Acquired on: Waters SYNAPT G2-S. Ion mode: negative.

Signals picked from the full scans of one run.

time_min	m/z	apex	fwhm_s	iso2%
12.01	794.683	2.0e2	20	-
12.01	225.954	1.8e2	48	-
12.01	421.069	1.5e2	40	-
12.09	636.802	1.1e3	51	-
12.09	146.920	3.9e2	16	-
12.09	610.798	3.6e2	64	-
12.09	553.851	3.0e2	48	-
12.09	308.911	2.8e2	36	-
12.09	822.686	1.8e2	20	-
12.15	804.712	4.3e2	64	-
12.15	393.155	4.3e2	36	-
12.15	840.749	3.9e2	28	-
12.15	607.080	3.4e2	25	-
12.15	240.926	3.4e2	40	-
12.15	426.827	3.3e2	106	-
12.15	706.783	2.8e2	48	-
12.15	485.854	2.7e2	36	-
12.15	789.740	1.5e2	23	-
12.23	547.265	5.0e2	61	-
12.23	351.216	2.9e2	56	-
12.23	382.228	2.8e2	25	-
12.23	154.946	2.6e2	93	-
12.23	236.840	2.4e2	25	-
12.23	197.023	2.4e2	45	-
12.23	458.770	2.3e2	28	-
12.23	746.680	2.1e2	36	-
12.23	239.812	1.8e2	20	-
12.23	680.787	1.7e2	36	-
12.28	334.922	2.8e2	28	-
12.28	330.804	2.6e2	88	-
12.28	250.141	2.1e2	28	-
12.28	220.018	1.7e2	61	-
12.36	536.873	1.1e3	48	-
12.36	516.795	5.7e2	32	-
12.36	233.971	3.0e2	104	-
12.36	658.718	2.4e2	36	-
12.36	622.828	2.1e2	28	-
12.36	118.932	1.7e2	48	-
12.42	381.225	1.1e3	36	-
12.42	668.750	6.1e2	73	-
12.42	299.158	5.0e2	41	-
12.42	406.845	4.7e2	40	-
12.42	678.786	4.1e2	81	-
12.42	338.861	3.2e2	76	-
12.42	722.768	2.9e2	40	-
12.42	333.918	2.3e2	23	-
12.42	297.239	2.2e2	32	-
12.42	311.198	2.0e2	36	-
12.42	528.841	1.8e2	53	-
12.48	366.138	5.0e2	28	-
12.48	558.796	2.6e2	28	-
12.48	502.834	2.2e2	41	-
12.48	730.708	2.1e2	61	-
12.48	670.744	2.0e2	73	-
12.56	545.267	2.0e3	101	-
12.56	600.759	7.6e2	52	-
12.56	578.769	3.7e2	25	-
12.56	628.778	2.6e2	20	-
12.56	574.756	2.4e2	32	-
12.56	284.838	1.7e2	36	-
12.61	494.353	3.6e2	60	-
12.61	202.881	2.9e2	101	-
12.61	678.695	2.1e2	25	-
12.69	691.520	8.2e2	93	-
12.69	157.011	4.8e2	93	-
12.69	448.814	4.5e2	53	-
12.69	238.008	4.1e2	73	-
12.69	228.883	3.8e2	78	-
12.69	363.215	3.5e2	57	-
12.69	239.066	3.1e2	23	-
12.69	322.793	3.1e2	106	-
12.69	254.807	3.0e2	88	-
12.69	544.810	3.0e2	28	-
12.69	183.003	2.2e2	41	-
12.69	570.825	2.0e2	45	-
12.69	365.195	1.8e2	25	-
12.75	500.837	7.2e2	33	-
12.75	612.801	4.2e2	68	-
12.75	722.760	3.7e2	43	-
12.75	367.174	3.5e2	23	-
12.75	846.716	2.7e2	40	-
12.75	407.167	2.4e2	28	-
12.75	392.870	2.3e2	65	-
12.75	168.978	2.2e2	20	-
12.75	195.019	1.9e2	36	-
12.75	686.726	1.9e2	40	-
12.83	340.999	2.4e3	133	-
12.83	562.945	1.6e3	25	-
12.83	432.847	7.3e2	45	-
12.83	218.984	5.2e2	20	-
12.83	365.158	4.3e2	28	-
12.83	213.014	4.2e2	48	-
12.83	334.005	3.4e2	65	-
12.83	442.797	2.5e2	41	-
12.83	569.813	2.5e2	81	-
12.89	138.019	4.7e2	104	-
12.89	121.029	4.0e2	61	-
12.89	187.096	3.9e2	149	-
12.89	277.181	3.6e2	41	-
12.89	315.999	3.2e2	109	-
12.89	365.055	3.0e2	36	-
12.89	209.078	2.9e2	97	-
12.89	576.755	1.8e2	23	-
12.95	374.806	4.1e2	101	-
12.95	291.159	3.8e2	108	-
12.95	379.211	3.7e2	53	-
12.95	254.903	2.7e2	101	-
12.95	128.036	2.6e2	36	-
12.95	196.023	2.2e2	25	-
12.95	548.266	1.8e2	36	-
13.03	364.855	7.8e2	85	-
13.03	448.809	3.5e2	28	-
13.03	377.267	2.4e2	25	-
13.03	805.603	2.4e2	40	-
13.03	165.041	1.9e2	68	-
13.08	348.880	1.1e3	60	-
13.08	516.801	8.5e2	81	-
13.08	778.717	6.8e2	37	-
13.16	212.909	1.5e3	121	-
13.16	485.863	3.9e2	32	-
13.16	836.653	3.7e2	52	-
13.16	736.716	3.6e2	36	-
13.16	101.942	3.2e2	36	-
13.16	696.755	2.8e2	45	-
13.16	646.754	2.7e2	53	-
13.16	700.680	2.4e2	48	-
13.22	328.805	2.2e3	48	-
13.22	668.743	1.1e3	52	-
13.22	307.191	1.0e3	28	-
13.22	752.697	8.4e2	17	-
13.22	280.904	6.6e2	68	-
13.22	351.178	5.7e2	17	-
13.22	197.026	5.3e2	29	-
13.22	237.942	4.9e2	25	-
13.22	547.268	4.8e2	113	-
13.22	796.690	4.7e2	28	-
13.22	242.984	4.4e2	37	-
13.22	125.929	4.3e2	73	-
13.22	705.798	4.2e2	28	-
13.22	334.916	3.8e2	33	-
13.22	307.154	3.4e2	21	-
13.22	721.776	3.2e2	25	-
13.22	349.199	2.6e2	53	-
13.22	810.658	2.4e2	45	-
13.22	250.142	2.2e2	25	-
13.22	742.669	1.9e2	21	-
13.30	416.874	2.7e3	25	-
13.30	323.164	2.2e3	35	-
13.30	720.761	1.8e3	20	-
13.30	584.786	1.8e3	45	-
13.30	432.841	1.7e3	32	-
13.30	804.718	1.6e3	32	-
13.30	736.732	1.2e3	17	-
13.30	479.070	1.2e3	15	-
13.30	280.895	9.1e2	101	-
13.30	790.748	8.6e2	17	-
13.30	425.249	7.8e2	12	-
13.30	351.215	7.4e2	20	-
13.30	654.775	7.1e2	17	-
13.30	463.108	6.7e2	12	-
13.30	495.047	6.5e2	20	-
13.30	738.732	6.3e2	20	-
13.30	637.809	6.2e2	37	-
13.30	361.161	5.4e2	20	-
13.30	789.756	5.1e2	20	-
13.30	337.200	5.1e2	20	-
13.30	586.787	4.7e2	28	-
13.30	836.668	4.5e2	40	-
13.30	830.731	4.5e2	45	-
13.30	128.959	4.1e2	20	-
13.30	300.987	3.2e2	101	-
13.30	814.667	3.2e2	20	-
13.30	333.919	3.0e2	20	-
13.36	347.145	2.5e3	17	-
13.36	447.135	2.0e3	20	-
13.36	526.843	1.0e3	15	-
13.36	129.975	9.4e2	52	-
13.36	458.859	8.8e2	33	-
13.36	322.888	7.8e2	40	-
13.36	342.867	7.2e2	17	-
13.36	353.194	3.8e2	60	-
13.36	794.689	3.2e2	60	-
13.36	197.961	2.8e2	29	-
13.42	146.922	2.5e3	25	-
13.42	476.826	1.9e3	12	-
13.42	338.853	8.6e2	28	-
13.42	177.902	5.8e2	17	-
13.42	560.781	3.2e2	60	-
13.50	146.961	2.3e3	33	-
13.50	320.881	1.1e3	21	-
13.50	149.994	7.2e2	52	-
13.50	411.085	5.6e2	15	-
13.50	235.906	5.5e2	16	-
13.50	186.933	3.8e2	16	-
13.56	164.926	1.9e3	12	-
13.56	280.618	1.9e3	12	-
13.56	200.879	1.5e3	16	-
13.56	114.934	1.2e3	16	-
13.56	184.875	1.2e3	12	-
13.56	199.850	1.0e3	20	-
13.56	118.926	8.8e2	24	-
13.56	268.865	7.9e2	21	-
13.56	156.893	5.0e2	16	-
13.56	118.966	3.2e2	31	-
13.64	196.983	1.5e3	16	-
13.64	224.060	6.9e2	16	-
13.64	134.865	6.6e2	31	-
13.64	102.948	5.6e2	36	-
13.64	388.780	3.5e2	25	-
13.64	342.775	3.1e2	33	-
13.70	194.904	1.5e3	43	-
13.70	190.927	1.3e3	52	-
13.70	240.906	1.1e3	28	-
13.70	150.915	8.4e2	44	-
13.70	265.825	7.3e2	36	-
13.70	326.899	5.2e2	33	-
13.70	339.907	4.8e2	25	-
13.70	336.853	3.6e2	28	-
13.70	256.952	1.6e2	15	-
13.78	173.870	6.8e2	33	-
13.78	185.883	4.4e2	33	-
13.78	309.853	3.7e2	24	-
13.78	311.829	3.5e2	43	-
13.78	411.785	3.1e2	36	-
13.78	416.838	2.8e2	20	-
13.78	372.896	2.5e2	31	-
13.78	445.822	2.4e2	28	-
13.78	475.793	2.1e2	28	-
13.78	134.958	1.8e2	20	-
13.78	149.927	1.8e2	44	-
13.83	420.834	1.8e3	44	-
13.83	356.826	1.6e3	39	-
13.83	262.855	1.4e3	28	-
13.83	146.937	1.3e3	41	-
13.83	365.881	9.7e2	56	-
13.83	163.941	8.5e2	28	-
13.83	143.935	7.5e2	39	-
13.83	261.849	5.2e2	48	-
13.83	217.859	4.8e2	31	-
13.83	135.901	4.6e2	36	-
13.83	233.929	4.4e2	33	-
13.83	443.827	3.5e2	28	-
13.83	152.924	3.0e2	39	-
13.83	395.774	2.8e2	24	-
13.83	369.858	2.4e2	56	-
13.83	358.871	2.0e2	28	-
13.83	550.786	1.8e2	35	-
13.89	323.851	8.9e2	28	-
13.89	307.852	7.8e2	36	-
13.89	263.862	5.8e2	36	-
13.89	278.851	4.5e2	28	-
13.89	236.925	4.5e2	28	-
13.89	407.810	4.4e2	44	-
13.89	574.747	4.2e2	20	-
13.89	196.913	4.1e2	23	-
13.89	245.893	3.6e2	43	-
13.89	279.854	3.4e2	67	-
13.89	241.891	3.3e2	12	-
13.89	379.814	3.0e2	28	-
13.89	237.927	3.0e2	23	-
13.89	197.905	2.9e2	20	-
13.89	388.797	2.9e2	48	-
13.89	339.823	2.8e2	67	-
13.89	221.875	2.5e2	24	-
13.89	422.810	2.0e2	33	-
13.89	287.887	2.0e2	48	-
13.89	506.763	1.9e2	28	-
13.89	456.781	1.9e2	28	-
13.89	447.802	1.8e2	28	-
13.97	424.810	1.2e3	39	-
13.97	488.819	8.8e2	31	-
13.97	271.872	8.2e2	51	-
13.97	492.796	7.1e2	39	-
13.97	350.854	5.1e2	23	-
13.97	556.806	5.0e2	28	-
13.97	394.884	4.9e2	31	-
13.97	229.873	4.0e2	36	-
13.97	218.867	3.9e2	28	-
13.97	329.834	3.5e2	56	-
13.97	354.830	3.2e2	23	-
13.97	650.747	3.2e2	24	-
13.97	595.685	2.7e2	39	-
13.97	225.896	2.4e2	36	-
13.97	247.892	2.1e2	28	-
14.03	385.869	5.0e2	43	-
14.03	357.867	3.1e2	36	-
14.03	346.836	2.7e2	36	-
14.03	397.819	2.6e2	48	-
14.03	476.828	2.0e2	33	-
14.03	469.781	2.0e2	39	-
14.03	466.845	1.9e2	36	-
14.03	645.736	1.5e2	16	-
14.03	686.757	1.2e2	23	-
14.10	392.774	3.5e2	39	-
14.10	576.743	2.8e2	48	-
14.10	274.886	1.9e2	52	-
14.16	624.789	2.8e2	39	-
14.16	381.827	2.2e2	28	-
14.24	161.925	5.7e2	48	-
14.24	263.865	4.2e2	28	-
14.24	245.858	4.0e2	67	-
14.24	272.878	2.3e2	39	-
14.24	281.851	1.8e2	20	-
14.35	307.886	3.8e2	48	-
14.35	492.805	2.4e2	56	-
14.35	574.742	2.2e2	20	-
14.35	339.910	1.9e2	23	-
14.43	303.842	2.7e2	44	-
14.43	254.923	2.6e2	49	-
14.43	346.796	1.5e2	52	-
14.49	146.929	2.8e2	64	-
14.49	563.823	1.5e2	16	-
14.49	401.825	1.2e2	28	-
14.57	379.848	1.9e2	49	-
14.62	322.900	2.4e2	51	-
